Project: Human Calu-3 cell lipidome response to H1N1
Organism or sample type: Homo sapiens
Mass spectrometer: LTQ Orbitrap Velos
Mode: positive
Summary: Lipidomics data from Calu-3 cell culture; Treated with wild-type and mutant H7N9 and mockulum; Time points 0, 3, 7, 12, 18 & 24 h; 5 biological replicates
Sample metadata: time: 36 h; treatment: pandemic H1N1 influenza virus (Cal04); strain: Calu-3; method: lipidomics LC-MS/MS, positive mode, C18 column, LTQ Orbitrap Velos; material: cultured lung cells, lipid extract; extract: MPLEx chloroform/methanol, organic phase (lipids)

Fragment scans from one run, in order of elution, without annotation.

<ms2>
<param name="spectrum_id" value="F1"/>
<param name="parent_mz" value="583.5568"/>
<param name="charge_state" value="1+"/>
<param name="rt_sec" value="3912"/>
<productMz>296.772 325.240 336.390 395.265 409.307 448.741 459.290 470.549 494.453 515.545 523.596 533.352 535.604 540.787 556.115 565.476 566.685 567.459</productMz>
<int>8 18 9 31 14 9 31 8 13 18 10 10 10 18 10 100 28 23</int>
</ms2>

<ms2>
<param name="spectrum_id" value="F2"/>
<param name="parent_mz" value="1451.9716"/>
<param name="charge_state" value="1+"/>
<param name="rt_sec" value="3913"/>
<productMz>575.573 576.720 577.586 601.648 603.615 604.631 847.439 848.580 849.578 850.598 851.618 852.569 875.661 876.648 877.666 878.651 1189.856 1434.236</productMz>
<int>23 26 17 18 21 19 15 28 49 51 70 15 48 98 100 35 13 34</int>
</ms2>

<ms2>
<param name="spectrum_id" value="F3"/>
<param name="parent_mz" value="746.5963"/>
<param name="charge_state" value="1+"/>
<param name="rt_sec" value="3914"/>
<productMz>184.010 185.055 491.489 565.479 669.150 704.629 705.760 746.595</productMz>
<int>100 13 3 3 2 5 2 13</int>
</ms2>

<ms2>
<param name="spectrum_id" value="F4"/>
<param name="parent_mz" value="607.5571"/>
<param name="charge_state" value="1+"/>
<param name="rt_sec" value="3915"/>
<productMz>95.084 97.100 99.079 109.100 111.115 123.115 125.131 137.131 151.146 165.162 179.177 193.192 239.233 249.254 267.265 495.263 607.556</productMz>
<int>37 19 1 26 11 17 3 8 3 1 1 1 1 4 12 1 100</int>
</ms2>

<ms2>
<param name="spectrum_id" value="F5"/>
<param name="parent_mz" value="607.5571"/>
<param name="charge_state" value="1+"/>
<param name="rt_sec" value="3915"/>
<productMz>137.108 249.188 295.362 495.367 551.349</productMz>
<int>3 8 4 10 100</int>
</ms2>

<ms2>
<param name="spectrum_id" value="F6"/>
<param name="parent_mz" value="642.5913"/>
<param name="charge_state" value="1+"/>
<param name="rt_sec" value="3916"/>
<productMz>247.313 264.225 284.346 292.211 298.208 341.343 369.332 372.307 442.948 453.225 497.398 524.508 607.579 611.435 612.892 623.951 625.432 626.624</productMz>
<int>7 61 7 14 13 59 32 19 8 8 11 7 90 7 9 17 100 16</int>
</ms2>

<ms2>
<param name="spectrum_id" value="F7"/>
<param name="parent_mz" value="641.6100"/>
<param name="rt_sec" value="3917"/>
<productMz>164.215 257.204 269.969 297.221 315.165 366.789 371.423 373.309 387.722 443.513 468.285 517.816 541.353 546.600 611.630 622.691 623.827 633.015</productMz>
<int>15 18 19 100 16 21 36 47 20 19 16 27 26 24 20 40 28 39</int>
</ms2>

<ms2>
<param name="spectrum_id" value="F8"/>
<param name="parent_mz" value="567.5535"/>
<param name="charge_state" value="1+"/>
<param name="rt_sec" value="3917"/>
<productMz>95.084 96.088 97.100 98.103 99.115 109.100 110.102 111.115 113.131 123.115 137.131 239.234 240.237 257.245 258.245 297.275 298.278 567.555</productMz>
<int>56 15 36 10 21 36 15 9 15 29 12 16 30 9 11 15 30 100</int>
</ms2>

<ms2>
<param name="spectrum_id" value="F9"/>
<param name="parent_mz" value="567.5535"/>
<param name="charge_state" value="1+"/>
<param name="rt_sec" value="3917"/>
<productMz>127.123 141.165 155.167 156.158 165.211 169.146 170.100 183.169 184.219 185.145 211.203 240.252 291.305 297.337 298.321 309.315 310.299 311.280</productMz>
<int>12 14 19 18 12 36 21 26 16 10 12 15 13 18 37 32 100 60</int>
</ms2>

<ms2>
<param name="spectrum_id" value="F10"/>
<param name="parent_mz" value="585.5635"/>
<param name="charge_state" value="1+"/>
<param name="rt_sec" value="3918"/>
<productMz>137.869 161.011 179.001 222.930 278.982 317.288 390.154 405.395 426.504 434.026 445.527 452.011 469.810 525.708 549.756 553.377 567.312 568.372</productMz>
<int>16 16 21 8 24 29 10 7 31 10 15 12 10 11 43 27 100 14</int>
</ms2>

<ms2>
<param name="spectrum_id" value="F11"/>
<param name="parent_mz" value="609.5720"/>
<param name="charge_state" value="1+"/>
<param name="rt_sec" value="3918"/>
<productMz>95.084 96.088 97.100 98.103 109.100 110.103 111.115 112.119 123.115 124.118 125.130 137.131 138.133 207.963 267.264 268.268 269.275 313.270</productMz>
<int>100 36 67 20 66 27 34 10 43 19 8 22 14 6 14 26 8 10</int>
</ms2>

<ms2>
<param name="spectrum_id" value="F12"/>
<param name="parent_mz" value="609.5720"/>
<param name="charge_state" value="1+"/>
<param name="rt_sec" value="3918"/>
<productMz>239.299 267.329 268.314 313.356 355.056 367.308 553.479 591.608</productMz>
<int>3 3 4 31 6 18 2 100</int>
</ms2>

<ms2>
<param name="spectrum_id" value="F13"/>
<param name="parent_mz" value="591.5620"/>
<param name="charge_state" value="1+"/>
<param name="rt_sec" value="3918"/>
<productMz>93.069 95.084 97.100 107.084 109.100 111.115 121.099 123.115 125.131 135.115 137.130 149.130 151.146 163.146 293.279 297.276</productMz>
<int>4 36 100 4 24 42 9 11 6 8 5 5 2 2 3 2</int>
</ms2>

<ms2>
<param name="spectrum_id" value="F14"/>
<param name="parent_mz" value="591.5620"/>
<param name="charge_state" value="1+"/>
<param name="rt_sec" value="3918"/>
<productMz>149.110 151.164 191.161 193.207 219.244 263.298 279.193 281.311 297.311 309.258 326.933 335.317 336.403 349.343 351.374 363.415 517.582 573.555</productMz>
<int>5 6 5 5 4 6 4 29 5 8 4 100 8 4 9 6 5 12</int>
</ms2>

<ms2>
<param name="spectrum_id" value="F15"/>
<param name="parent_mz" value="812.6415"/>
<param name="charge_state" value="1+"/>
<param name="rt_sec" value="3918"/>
<productMz>95.084 97.100 109.100 120.964 121.099 135.115 184.070 207.995 339.284 367.315 376.388 390.271 421.362 423.377 449.392 474.364 605.543 627.522</productMz>
<int>7 6 4 5 4 4 100 24 96 10 9 4 15 23 15 15 7 3</int>
</ms2>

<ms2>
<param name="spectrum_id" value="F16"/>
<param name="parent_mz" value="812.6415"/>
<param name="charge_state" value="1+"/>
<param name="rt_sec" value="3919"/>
<productMz>184.079 208.042 295.063 390.384 474.444 486.296 488.288 517.833 520.522 544.452 556.472 627.626 631.518 714.782 725.363 753.421 769.500 794.805</productMz>
<int>47 31 15 18 100 15 25 18 17 15 14 20 21 30 24 85 27 94</int>
</ms2>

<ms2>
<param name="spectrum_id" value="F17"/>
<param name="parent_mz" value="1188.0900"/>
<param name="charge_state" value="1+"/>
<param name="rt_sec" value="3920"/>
<productMz>465.513 544.195 763.681 771.583 847.861 883.539 892.418 947.017 959.835 1000.901 1003.575 1015.383 1028.206 1093.271 1100.103 1111.784 1128.099 1170.718</productMz>
<int>38 40 34 33 38 42 44 30 37 35 41 45 43 52 34 31 100 33</int>
</ms2>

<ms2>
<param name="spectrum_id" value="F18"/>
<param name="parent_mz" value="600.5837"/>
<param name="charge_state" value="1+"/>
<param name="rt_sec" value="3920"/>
<productMz>91.053 93.069 95.084 97.100 107.084 109.100 119.084 121.099 123.115 133.100 135.115 137.130 147.115 149.130 161.130 250.249 263.233 265.248</productMz>
<int>16 29 100 21 24 61 20 37 34 22 28 12 12 19 17 43 19 12</int>
</ms2>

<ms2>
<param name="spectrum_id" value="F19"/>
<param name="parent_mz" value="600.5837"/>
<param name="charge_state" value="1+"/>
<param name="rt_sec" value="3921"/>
<productMz>161.109 171.091 176.169 190.083 207.198 222.034 235.226 245.260 250.307 263.282 264.196 265.267 319.394 321.330 545.522 557.546 582.706 583.479</productMz>
<int>26 18 26 18 26 26 21 19 37 45 22 57 100 20 23 33 34 19</int>
</ms2>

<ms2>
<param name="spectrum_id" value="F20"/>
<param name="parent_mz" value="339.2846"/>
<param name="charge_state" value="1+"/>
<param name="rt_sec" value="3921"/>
<productMz>93.069 95.084 97.064 97.100 107.084 109.100 111.079 111.115 121.100 123.115 125.094 135.115 139.110 149.130 163.146 247.238 265.249 339.284</productMz>
<int>4 13 3 11 5 9 2 5 12 4 2 13 3 6 2 5 6 100</int>
</ms2>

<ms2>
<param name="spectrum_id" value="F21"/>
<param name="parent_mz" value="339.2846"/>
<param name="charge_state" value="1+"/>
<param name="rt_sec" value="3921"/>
<productMz>97.083 109.122 111.137 121.049 125.163 135.089 149.040 151.087 153.041 163.208 165.085 177.223 181.007 205.188 219.146 247.292 265.270 266.217</productMz>
<int>4 15 7 15 5 18 5 10 7 16 4 13 10 9 8 34 100 6</int>
</ms2>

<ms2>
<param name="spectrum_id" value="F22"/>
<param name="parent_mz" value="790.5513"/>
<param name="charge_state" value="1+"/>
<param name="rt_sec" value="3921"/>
<productMz>124.998 184.071 185.074 186.075 224.975 461.187 462.194 463.202 464.205</productMz>
<int>2 100 15 6 5 4 4 25 18</int>
</ms2>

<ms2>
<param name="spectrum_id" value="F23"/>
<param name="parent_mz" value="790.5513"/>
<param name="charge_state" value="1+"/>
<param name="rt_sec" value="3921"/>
<productMz>184.095 350.313 461.416 462.244 463.200 464.261 478.131 504.520 518.611 520.770 551.685 552.360 641.466 666.656 731.676 746.773 747.659 759.387</productMz>
<int>12 8 8 6 100 55 12 3 14 10 5 5 5 4 9 13 3 9</int>
</ms2>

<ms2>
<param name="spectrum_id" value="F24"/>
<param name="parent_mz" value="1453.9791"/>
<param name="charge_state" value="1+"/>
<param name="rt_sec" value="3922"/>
<productMz>601.618 615.271 721.457 732.739 822.497 851.426 877.592 879.603 1125.990 1247.915 1357.049 1374.434 1407.483 1421.902 1424.490 1435.286 1436.466 1439.981</productMz>
<int>85 32 37 41 33 56 100 42 32 35 31 57 31 36 57 90 40 92</int>
</ms2>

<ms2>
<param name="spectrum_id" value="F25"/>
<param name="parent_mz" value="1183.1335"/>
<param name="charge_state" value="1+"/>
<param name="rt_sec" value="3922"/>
<productMz>580.790 615.468 699.532 810.788 826.727 852.220 891.263 895.227 923.925 943.799 999.846 1137.235 1138.807 1141.144 1147.212 1164.840 1166.321 1170.882</productMz>
<int>61 57 53 59 69 60 55 82 56 54 49 52 60 59 68 87 100 55</int>
</ms2>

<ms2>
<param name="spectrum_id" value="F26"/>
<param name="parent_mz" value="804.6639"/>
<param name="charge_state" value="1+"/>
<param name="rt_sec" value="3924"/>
<productMz>184.022 184.993 186.056 534.599 548.536 593.613 663.763 786.891</productMz>
<int>100 28 8 3 2 10 3 3</int>
</ms2>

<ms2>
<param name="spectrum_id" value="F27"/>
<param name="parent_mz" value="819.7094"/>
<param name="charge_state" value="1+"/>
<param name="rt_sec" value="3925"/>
<productMz>183.991 185.050 186.011 562.607 634.694 678.230 678.850 760.618 801.786</productMz>
<int>100 22 8 2 8 2 2 5 21</int>
</ms2>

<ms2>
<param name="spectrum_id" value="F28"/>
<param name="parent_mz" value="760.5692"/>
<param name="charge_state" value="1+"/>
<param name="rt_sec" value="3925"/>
<productMz>183.955 392.294 619.654 701.849 742.024 742.938</productMz>
<int>100 5 2 2 5 4</int>
</ms2>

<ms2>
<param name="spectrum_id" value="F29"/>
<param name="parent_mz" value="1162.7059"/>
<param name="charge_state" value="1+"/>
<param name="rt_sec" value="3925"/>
<productMz>522.430 585.357 592.559 639.466 687.695 713.737 714.966 725.618 823.962 839.382 953.760 954.519 966.600 1020.870 1052.867 1131.032 1144.167 1145.127</productMz>
<int>32 34 38 42 38 55 37 48 44 33 33 45 34 37 34 51 56 100</int>
</ms2>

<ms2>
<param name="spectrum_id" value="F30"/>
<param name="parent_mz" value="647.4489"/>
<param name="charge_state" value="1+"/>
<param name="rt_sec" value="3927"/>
<productMz>291.085 347.215 348.132 385.190 386.343 441.283 442.323 443.106 536.438 591.415 592.452</productMz>
<int>3 4 5 6 11 57 100 3 3 6 44</int>
</ms2>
